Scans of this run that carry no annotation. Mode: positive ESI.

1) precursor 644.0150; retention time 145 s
m/z          相対強度
127.9882     4
204.0752     4
222.9060     4
224.9809     5
227.9499     5
230.0255     5
251.0622     4
264.8979     4
290.0044     5
320.1454     4
371.9668     4
374.8666     4
425.0465     6
455.1391     4
456.3611     4
462.1553     5
466.7705     5
495.1842     5
565.4968     4
574.5333     4
576.6784     6
582.0134     4
583.2027     5
602.0266     16
603.0291     4
627.0455     4
641.0059     26
644.0121     100

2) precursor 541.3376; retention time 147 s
m/z          相対強度
130.0512     15
147.0748     16
157.1300     9
161.0063     8
185.0451     7
185.1320     25
195.1264     8
244.1267     100
245.1331     21
245.9544     9
260.1514     7
307.1760     8
321.0713     9
328.1840     8
329.1642     10
357.2082     8
358.2153     10
377.0223     9
379.1137     8
391.9915     9
397.4564     12
406.1214     8
429.1545     8
456.0426     9
479.0766     8
502.9981     9
533.7426     15
538.9674     14

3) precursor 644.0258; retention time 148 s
m/z          相対強度
189.0755     59
190.9621     30
200.1043     27
203.0954     30
207.1163     27
229.1536     55
270.1036     27
310.9372     26
326.0939     27
384.9885     28
391.9630     27
395.9913     24
407.9775     33
422.4369     35
470.2253     31
508.8534     29
524.1194     32
525.5377     35
540.0209     26
558.9554     25
562.0441     39
596.5444     24
602.0286     56
640.9932     100
641.0862     34
641.1397     31
641.3462     37
641.5088     24

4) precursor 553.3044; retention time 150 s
m/z          相対強度
100.0762     11
101.0792     11
117.1027     9
155.1120     11
190.0529     8
210.0271     10
229.1196     10
241.0562     9
260.0835     8
261.0321     9
285.1006     9
293.1201     12
298.1021     14
310.1712     8
366.1429     8
388.0092     11
388.8127     13
395.1363     12
398.0491     8
403.1605     8
421.0229     9
422.1572     8
438.2023     16
439.2281     8
441.4442     18
505.0283     11
535.2237     8
553.2995     100

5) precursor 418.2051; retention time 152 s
m/z          相対強度
99.0560      7
120.0770     8
123.0441     62
124.0413     15
141.0672     11
149.0235     10
165.0555     14
209.0656     9
213.1073     9
220.1029     10
236.1270     100
237.0916     10
237.1168     9
237.1318     11
253.1553     81
254.1543     18
255.0157     9
273.1076     7
275.1704     7
312.0597     10
346.1979     9
354.1871     9
373.9707     8
376.9125     8
382.0247     11
400.7357     10
415.6736     9
418.2054     52

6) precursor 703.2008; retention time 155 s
m/z          相対強度
143.0813     9
162.0566     100
163.0651     12
190.0513     38
208.1024     11
298.2169     13
326.0061     9
334.0905     14
343.0533     11
352.1299     11
353.1135     9
425.7112     9
450.9326     12
468.4769     9
475.3757     9
515.2526     10
540.0093     10
556.1846     11
559.9525     10
575.9890     9
622.0247     10
622.9939     9
643.9298     10
644.0085     40
644.9962     13
674.9515     9
685.9752     9
703.2057     26

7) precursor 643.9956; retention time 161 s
m/z          相対強度
149.0614     36
171.0090     31
175.1200     46
186.0669     43
211.0645     39
213.0260     41
230.9013     34
252.9380     34
253.9428     31
258.0367     30
268.9879     44
289.1477     37
311.9461     36
317.3749     43
318.9894     49
320.8771     37
360.9149     39
431.4106     34
509.8424     39
524.3682     43
558.0218     46
562.0060     31
569.7156     64
573.3069     34
602.0089     59
622.0259     46
624.3623     63
641.0081     100

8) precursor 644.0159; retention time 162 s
m/z          相対強度
124.8723     5
130.0491     4
136.0787     5
146.0199     4
162.0090     3
225.0200     4
265.9528     8
278.1483     3
278.3293     5
283.0695     3
364.0508     6
365.1030     3
365.1506     4
408.6569     3
454.8505     4
459.9620     4
465.9722     4
486.5785     4
492.1843     5
529.9675     4
535.7896     4
570.1536     4
602.0153     6
606.4960     3
641.0045     11
641.5115     13
641.9977     5
644.0088     100

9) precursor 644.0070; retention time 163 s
m/z          相対強度
162.0545     3
212.0998     3
245.0708     3
257.0756     3
292.1678     3
339.1472     2
346.9531     3
350.0412     3
358.1668     3
377.1436     3
416.4438     3
448.5020     3
467.9836     3
479.0872     4
482.1384     3
503.5589     3
503.9893     4
537.4702     3
556.0774     3
562.0240     4
566.8684     5
582.0196     3
600.7703     3
602.0169     5
637.9809     4
640.9217     3
641.0023     13
644.0115     100

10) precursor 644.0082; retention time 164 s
m/z          相対強度
137.0611     2
139.1222     2
172.9547     2
231.1409     2
262.9243     4
283.0292     2
288.0442     2
317.0528     3
338.9982     3
342.3448     3
359.1125     2
362.6975     2
416.1538     2
430.1804     3
447.1465     2
454.0757     2
459.9922     3
473.1863     2
570.2208     2
586.4642     3
602.0172     4
640.3860     3
641.0035     19
641.4983     6
641.7025     3
641.9901     2
642.3120     2
644.0087     100

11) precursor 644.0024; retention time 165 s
m/z          相対強度
138.0654     10
176.1203     8
187.1172     9
219.0480     8
229.1387     10
289.9481     11
293.9748     8
369.1657     8
374.2799     9
382.7851     7
383.9184     9
384.2349     7
393.9705     9
463.3295     7
490.1479     7
499.0974     9
582.0021     8
585.2521     9
597.1151     7
602.0190     16
604.0189     10
613.4918     8
628.3521     7
635.7684     7
641.0047     22
641.5023     7
642.0064     14
644.0109     100

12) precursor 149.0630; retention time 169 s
m/z          相対強度
105.0356     10
119.9968     4
124.0354     7
147.0370     4
149.0606     100

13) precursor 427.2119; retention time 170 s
m/z          相対強度
110.0715     5
134.1026     5
136.0686     5
139.0636     6
156.0842     5
164.0661     5
170.1410     6
187.1118     5
211.1455     9
244.1210     6
250.1538     6
251.1527     5
264.0039     6
265.1361     5
267.1681     5
286.1278     9
288.9375     5
303.1319     100
304.1328     15
305.1353     10
308.0965     5
314.1822     5
334.1594     6
349.4140     5
363.2158     7
365.1497     6
424.5106     5
427.2101     53

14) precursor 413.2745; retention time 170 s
m/z          相対強度
99.0434      6
101.1126     9
118.0870     8
125.9917     7
170.0421     7
173.1471     13
181.0215     6
183.1485     6
185.0937     6
189.1239     7
199.1737     8
209.9720     6
213.1203     7
229.1571     100
230.1566     11
251.1461     10
289.9413     6
290.9373     10
300.1306     8
309.1828     8
320.6556     6
327.9283     7
328.6985     6
333.8668     10
337.2082     9
352.9115     10
397.6706     7
411.2769     7

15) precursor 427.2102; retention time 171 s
m/z          相対強度
139.0586     8
148.0591     2
155.0589     2
171.0915     5
173.1069     4
174.0286     2
185.0685     4
208.9106     3
230.0773     2
241.1030     3
244.0863     4
244.1233     2
253.1523     3
258.1339     7
259.1345     4
279.2240     3
286.1340     4
287.0426     2
303.1348     62
304.1399     28
305.1370     5
321.9411     3
323.6831     2
348.0816     3
362.1179     2
391.9003     3
399.1236     2
427.2087     100

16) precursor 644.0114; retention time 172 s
m/z          相対強度
160.9201     5
179.1075     4
215.1421     7
222.9915     4
282.0826     4
331.0323     4
333.9279     6
354.0847     4
393.9875     5
428.2567     6
433.9404     7
453.2465     5
462.5174     6
517.9642     6
523.8244     4
556.1879     7
584.1719     5
590.5956     4
602.0339     13
602.9862     5
622.0295     7
628.3741     4
637.9820     5
640.9872     6
641.0223     7
641.4954     7
642.3674     6
644.0073     100

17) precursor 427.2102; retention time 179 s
m/z          相対強度
101.0790     4
127.0064     4
136.0767     7
139.0596     20
145.0981     4
160.0981     4
165.0445     4
171.0632     4
171.0928     5
173.0908     4
210.0735     4
215.1386     6
219.1057     4
228.0900     4
243.1267     4
244.0822     5
244.1209     8
258.1400     5
272.1622     5
289.0122     4
301.1593     7
303.1299     100
304.1400     30
305.1451     7
319.1204     4
357.2321     4
391.2448     4
427.2068     84

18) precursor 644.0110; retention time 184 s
m/z          相対強度
108.0336     3
147.0491     3
148.0316     3
229.9236     3
251.1478     3
299.9623     3
324.8640     3
327.1561     3
332.0436     3
341.1006     3
344.8901     3
353.1977     3
365.1481     4
486.2271     3
518.3035     3
522.7034     3
524.9445     4
527.5483     3
579.9959     3
602.0198     4
607.5228     5
618.3347     3
621.5588     3
640.5099     3
641.0029     11
641.5098     6
642.0060     3
644.0161     100

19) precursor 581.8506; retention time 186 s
m/z          相対強度
86.0965      9
98.0564      8
99.0793      11
159.0100     13
183.1400     11
189.0716     9
211.1427     14
215.1401     14
229.1539     13
235.9736     9
257.9789     11
265.1277     9
308.1892     9
312.1877     10
337.1057     13
363.2309     8
378.1283     9
409.2375     15
410.2455     11
483.8051     8
516.3257     8
526.1646     11
528.3102     12
532.6025     8
544.3192     9
573.5079     8
580.2481     10
581.8544     100

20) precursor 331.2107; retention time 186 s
m/z          相対強度
105.0313     13
113.1288     12
115.9550     7
143.1180     6
149.0615     100
165.0201     4
171.1126     6
174.1275     5
182.0652     8
195.0678     6
201.0413     6
201.1050     10
210.9927     5
217.0530     6
219.9008     12
234.0597     9
239.0867     7
249.0028     7
252.0593     5
265.0261     6
279.2260     11
289.0869     6
307.1682     7
313.1094     5
318.0993     7
323.0144     7
329.1967     10
331.2080     46

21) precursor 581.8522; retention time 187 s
m/z          相対強度
126.0529     11
140.0641     11
202.1245     9
209.1342     11
211.1370     15
215.1428     16
242.0963     11
292.9758     9
296.1942     14
312.1871     12
364.9851     11
367.2114     9
378.9249     9
393.1033     9
409.2509     24
431.2426     15
444.9678     11
467.2011     9
476.7489     9
476.8470     11
481.5033     10
507.0439     12
523.3323     10
525.3142     9
544.3192     12
578.6896     11
579.7391     10
581.8516     100

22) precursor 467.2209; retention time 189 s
m/z          相対強度
185.0254     6
194.0849     5
198.0504     4
199.1130     4
213.9839     5
225.0243     4
232.9276     5
280.9368     4
286.0746     6
299.1668     7
311.1709     4
314.7673     4
318.1811     5
320.0436     5
325.1412     5
330.1658     4
338.1403     4
345.0900     4
349.0771     7
351.6638     4
368.0611     5
381.9508     4
383.2892     5
399.0669     5
401.9821     5
404.9681     5
412.9314     6
467.2185     100

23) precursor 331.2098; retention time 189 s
m/z          相対強度
93.0732      2
97.0648      2
105.0327     3
131.0678     2
149.0598     43
150.0607     2
167.0465     1
176.0242     2
182.9808     1
183.1304     2
186.1339     1
186.9537     1
188.0176     1
208.1227     2
223.1339     2
228.1292     1
246.0457     1
254.1053     2
256.0461     2
263.0749     2
270.1136     2
282.0734     2
284.1868     1
310.1359     2
311.1836     2
329.1057     1
329.1900     7
331.2113     100

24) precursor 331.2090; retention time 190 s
m/z          相対強度
85.0447      2
86.0978      2
105.0341     2
111.1164     1
131.0624     1
131.0842     1
137.0027     1
138.9593     2
138.9811     2
149.0586     26
150.0592     2
162.0064     2
197.1287     2
208.1383     2
210.0674     1
215.1359     1
245.0872     1
247.0813     2
268.2194     2
278.1124     2
290.8984     1
292.1597     3
310.1090     1
312.2573     1
315.1286     2
316.2510     2
329.1944     12
331.2098     100

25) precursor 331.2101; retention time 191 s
m/z          相対強度
84.0773      2
86.0956      2
120.0844     2
121.0269     2
122.8676     2
123.0778     2
125.0911     2
140.9834     2
148.9033     3
149.0191     3
149.0599     40
149.9887     2
150.0639     5
172.0684     2
183.0298     2
199.1234     2
204.1287     3
206.0587     3
206.9948     3
242.1626     3
242.9191     2
253.1872     2
281.9909     2
283.0560     3
291.1624     3
302.1761     2
329.1865     5
331.2100     100

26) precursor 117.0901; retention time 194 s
m/z          相対強度
87.0438      10
89.0583      22
98.9632      10
117.0906     100

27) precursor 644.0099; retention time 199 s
m/z          相対強度
107.0514     6
152.0631     8
178.0578     7
211.0518     5
237.8315     6
306.9977     7
325.9154     5
337.1051     7
339.1831     6
348.0249     7
380.1476     7
393.9623     8
433.1691     6
454.1620     8
471.0797     5
471.9895     7
492.8203     10
517.9904     6
525.0808     6
531.3030     6
544.1910     5
602.0132     13
606.8912     7
639.9553     6
641.0043     19
641.3737     8
641.4949     8
644.0128     100

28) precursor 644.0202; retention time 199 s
m/z          相対強度
127.0579     7
167.1055     6
209.0638     8
222.0933     8
233.0064     6
256.9919     6
269.9781     7
284.9598     6
287.9466     7
328.2377     7
373.0497     7
373.9653     9
407.2470     7
463.2682     7
481.8494     7
485.0740     6
525.8299     8
530.8558     8
562.0021     7
575.9393     9
582.3372     8
602.0297     10
603.0186     6
607.2288     7
640.9781     11
641.3304     11
641.5023     6
644.0112     100

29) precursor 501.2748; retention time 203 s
m/z          相対強度
101.0713     11
187.1054     9
212.1000     8
216.9597     7
222.0847     7
225.0233     8
226.1016     8
242.1472     10
246.9240     7
250.9164     7
257.1251     11
263.1389     100
264.1407     32
289.0899     9
297.1072     9
300.1745     9
348.0368     8
352.1938     7
370.2080     8
371.0717     8
376.2129     11
391.9879     7
411.9115     9
450.0542     7
462.1641     9
477.2712     7
496.2113     8
498.2665     10

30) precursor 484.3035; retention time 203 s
m/z          相対強度
84.0443      5
86.0936      6
99.9854      5
139.0511     4
173.1122     4
183.1542     4
191.1011     4
198.0865     4
211.1464     9
221.8888     5
223.0344     5
263.1383     12
290.9670     6
309.9200     4
337.1073     5
376.1698     5
390.0992     4
423.7188     4
427.4986     4
431.2278     6
438.2853     4
450.2128     4
454.2726     5
458.0256     4
460.9410     4
465.0864     4
474.1600     4
484.3024     100

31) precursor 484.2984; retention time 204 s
m/z          相対強度
86.0998      5
110.0497     4
125.9893     4
126.0518     3
142.1214     3
151.0084     3
156.0740     6
190.0501     5
194.1296     3
197.0497     4
220.1854     3
226.0486     3
251.1377     4
299.0323     4
321.1890     3
337.1089     12
345.1320     4
377.9290     3
383.0078     5
393.1327     3
399.0257     4
418.2424     4
423.3030     4
434.1179     3
438.3027     8
439.2558     3
441.2458     3
484.2993     100

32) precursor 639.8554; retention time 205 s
m/z          相対強度
152.0516     49
154.0078     66
159.0346     51
181.0950     55
191.1234     57
217.1559     72
218.0753     92
227.0658     68
251.1412     57
259.9618     51
260.1905     57
296.9826     57
297.0672     53
311.2137     57
325.1645     85
368.1623     57
392.9931     55
416.3951     51
475.1815     62
480.9921     55
502.0085     51
523.6901     51
540.1282     68
589.0070     53
598.6486     51
602.0196     100
637.3610     100
638.3179     77

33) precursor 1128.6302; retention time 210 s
m/z          相対強度
131.0697     9
233.1416     9
234.1426     13
235.1452     16
249.1508     15
254.1499     12
261.1091     11
262.1256     12
351.1824     9
358.1566     9
358.1819     10
369.2108     11
376.1711     8
461.2382     13
471.2556     14
482.2919     13
544.2180     8
558.2877     17
677.6207     14
739.1509     9
744.3865     54
745.3994     10
794.7861     9
855.5099     13
857.6505     11
943.5188     13
952.5589     8
1128.6317    100

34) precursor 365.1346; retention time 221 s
m/z          相対強度
86.0971      7
119.0844     7
125.0824     13
131.0121     5
149.0555     7
162.0506     7
196.8588     6
205.0256     9
220.9319     6
231.1514     5
243.1010     9
257.1536     5
265.0852     6
274.8653     5
280.0444     6
290.1471     7
297.3478     8
315.1717     5
324.1062     8
325.0813     6
327.2216     5
328.1031     5
344.2339     5
349.1719     6
350.9749     7
357.8524     8
363.1789     5
365.1370     100

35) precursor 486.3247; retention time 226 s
m/z          相対強度
110.0726     12
136.0726     22
139.0275     7
155.0834     9
161.1270     8
176.0387     7
177.0139     6
185.1007     6
195.1342     6
200.0484     9
293.1995     6
345.0319     7
374.1253     8
391.0867     6
397.0698     8
412.9813     6
422.3208     6
426.7069     6
439.1855     6
439.3138     6
441.3114     10
441.3368     7
445.0359     7
451.2792     6
483.2603     6
484.2029     7
484.2492     11
484.3006     100

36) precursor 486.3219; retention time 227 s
m/z          相対強度
126.0413     10
156.0783     31
180.1174     9
203.9595     10
233.0396     10
263.1325     11
269.0506     8
286.1322     9
310.9018     10
337.0307     11
340.1759     9
351.2089     12
368.9083     10
404.0272     10
408.0143     9
427.1504     10
433.0319     8
438.3017     22
445.4994     8
445.9029     8
457.0093     14
462.9681     10
466.2808     13
467.2862     11
471.2892     9
483.2683     11
484.3012     100
486.3235     87

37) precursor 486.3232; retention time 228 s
m/z          相対強度
110.0712     12
120.0787     14
156.0782     13
210.1421     8
215.1474     12
230.1458     12
245.1054     8
253.1646     8
278.1195     9
293.2212     11
297.2240     8
301.1494     10
313.1772     8
330.1796     8
332.2239     9
356.1204     8
356.9253     8
388.6699     11
428.5062     11
438.2929     20
439.3068     13
440.0152     12
464.0441     9
466.2109     8
466.2876     11
468.3181     18
484.3007     100
486.3211     95

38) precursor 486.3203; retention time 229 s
m/z          相対強度
120.0767     7
129.0674     9
130.9873     7
131.0833     7
137.1155     8
141.0700     7
152.1049     9
156.0759     13
159.1084     12
166.0844     11
195.1183     7
215.0511     7
221.0352     7
233.0353     7
259.0702     9
294.2153     11
311.2375     8
351.1354     7
406.2859     8
413.3247     10
431.2334     8
433.9736     8
438.2858     8
459.1662     7
461.0631     7
462.9025     8
484.3014     67
486.3195     100

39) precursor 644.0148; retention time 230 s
m/z          相対強度
142.9397     8
181.0509     8
184.1300     7
208.1428     6
242.9557     7
318.0165     7
343.0693     8
344.1277     10
365.0179     8
377.0024     7
398.9068     8
405.0618     9
421.1202     7
422.0148     11
476.6981     7
510.4550     10
518.0087     7
520.1363     8
524.4876     8
533.3970     8
556.9272     9
572.5927     7
582.8646     7
600.3934     7
601.9581     8
602.0229     14
640.9887     10
644.0126     100

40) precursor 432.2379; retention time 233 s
m/z          相対強度
123.9964     5
143.0879     7
157.0328     6
179.1080     5
188.1133     5
191.0688     5
195.9947     5
238.1349     5
240.0995     8
241.1052     7
250.1734     5
257.1358     6
258.1348     6
287.0511     9
290.1427     6
293.2261     6
304.0511     5
304.1252     6
311.2379     5
346.7269     6
367.1820     5
395.9418     5
414.2303     20
414.2689     5
414.9697     5
430.2295     13
430.3062     6
432.2414     100

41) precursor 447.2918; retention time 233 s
m/z          相対強度
84.9630      5
140.9981     5
176.1442     4
179.0704     5
187.0775     4
196.9437     4
221.1487     6
227.0668     5
232.1218     7
236.1587     4
240.1031     5
261.1035     5
280.9600     5
329.3705     5
338.7210     4
368.1768     5
381.1809     4
386.8360     5
387.1851     4
411.2743     5
412.0166     6
421.9720     6
430.2255     6
431.2265     5
431.2772     5
445.2315     6
445.2771     6
447.2971     100

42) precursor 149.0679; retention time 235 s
m/z          相対強度
105.0313     49
105.9616     41
106.0361     100

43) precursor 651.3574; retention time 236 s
m/z          相対強度
165.1424     8
191.0419     10
195.0984     10
234.1092     9
238.9576     8
283.0600     11
293.0131     8
312.1945     8
337.1045     100
338.1070     25
340.0989     9
342.8242     9
347.2116     9
362.6591     12
387.1301     7
410.2062     9
424.8888     8
445.3263     8
465.2454     9
502.5551     8
502.9586     14
541.6306     8
544.3138     11
546.2709     13
561.3159     10
613.3578     12
634.2953     9
648.6915     7

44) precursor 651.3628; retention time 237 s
m/z          相対強度
88.0596      6
117.0732     7
152.0359     10
197.0604     6
199.1826     6
261.1223     7
262.1382     15
267.0409     9
272.1552     9
283.0851     7
337.1036     100
338.1017     17
347.2011     7
356.2682     6
368.8157     10
379.1398     6
385.2422     13
407.9370     6
455.9726     6
463.1967     8
465.2559     13
501.2861     9
525.2872     6
607.0422     7
622.0413     15
622.0790     6
629.2346     9
649.1479     10

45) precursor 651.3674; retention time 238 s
m/z          相対強度
86.0983      9
111.0892     8
120.0788     7
182.0815     12
193.9224     9
260.8394     8
263.1588     9
263.9013     7
272.1621     15
288.0285     8
310.1632     8
313.1219     8
337.1055     100
338.1149     22
385.2400     13
447.2250     7
448.2670     8
449.2085     7
485.1209     10
485.2849     7
499.0131     9
550.1588     7
551.5845     8
559.2559     9
560.2983     7
586.3128     8
612.0260     10
622.8431     7

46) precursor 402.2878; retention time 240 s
m/z          相対強度
79.0198      7
120.0798     12
123.0368     7
129.0743     7
129.9400     8
137.1340     6
155.1418     11
157.1061     6
161.0040     11
163.1514     7
279.1643     9
309.1726     8
327.1416     8
344.0599     7
346.2053     7
356.9744     9
357.1507     7
357.2343     7
362.2441     7
366.9861     14
367.4230     9
368.6857     9
378.9948     7
382.0182     30
387.2473     8
391.0252     7
400.2670     12
402.2846     100

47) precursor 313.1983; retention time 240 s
m/z          相対強度
85.0223      4
105.0329     18
141.0008     6
147.0150     4
149.0161     4
149.0612     100
150.0607     9
151.0728     3
166.0879     12
175.1106     5
180.0156     5
186.9365     4
201.1247     4
203.0267     5
223.1621     6
231.1314     7
247.0192     6
248.8937     4
253.1450     5
255.1587     4
258.9372     5
263.1570     6
271.1536     9
274.9938     4
287.9469     4
293.1259     6
311.1418     4
313.1974     42

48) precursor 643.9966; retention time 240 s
m/z          相対強度
86.0961      100
147.0941     46
169.1314     44
225.0586     43
229.1624     85
239.1757     43
281.1243     54
301.1590     52
309.1086     52
327.1798     70
357.2506     48
378.3553     46
411.2093     44
457.0420     59
477.0811     46
523.2701     52
527.1603     43
542.1534     50
551.0347     46
561.2556     43
562.3391     70
575.8280     63
602.0234     78
622.0237     43
623.0573     61
626.3464     50
640.9839     78
642.1178     43

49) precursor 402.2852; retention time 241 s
m/z          相対強度
95.0850      6
109.1034     7
115.9588     10
133.9704     7
138.1003     6
148.9867     6
154.1425     10
155.1423     8
157.0182     6
163.1460     10
181.1563     9
184.1249     6
191.0131     7
195.9926     6
237.0035     6
242.1797     6
268.0701     6
271.0698     6
320.7751     10
338.6963     6
346.0570     7
356.9769     7
368.0138     10
371.7310     8
376.9997     10
400.2020     7
400.2674     8
402.2847     100

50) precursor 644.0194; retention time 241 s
m/z          相対強度
136.9180     37
149.1349     43
159.0625     53
169.0998     47
185.1703     34
199.0882     35
199.1227     37
214.9903     53
260.2028     38
293.0455     39
295.1519     37
298.1467     37
334.1013     37
341.1430     40
353.2068     35
385.2366     35
391.1617     40
459.0215     39
477.3187     38
480.6855     35
525.4716     42
573.0732     44
591.8289     59
619.9559     52
622.0490     43
640.8419     40
641.0107     100
642.4454     37

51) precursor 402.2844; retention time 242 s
m/z          相対強度
79.0485      4
85.0255      4
119.0875     3
135.1176     3
140.9991     8
155.1444     9
159.0283     3
163.0664     3
177.0248     4
190.8803     4
206.0693     4
208.1133     4
252.9321     3
266.0120     4
293.2142     4
299.9915     3
334.9949     4
342.3376     5
359.0108     5
363.6979     5
378.9951     5
381.0064     5
381.9860     4
382.0168     7
391.0213     5
395.0089     4
400.2677     4
402.2875     100

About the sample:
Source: Homo sapiens
Acquired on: impact
Run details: material: feces; clinical group: healthy; method: C18 reverse phase, ESI positive, Maxis Impact HD; extract: ethanol-water (9:1); time: day 6
Data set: Malawi Legume Study
Tags: Stool, metabolomics
MassIVE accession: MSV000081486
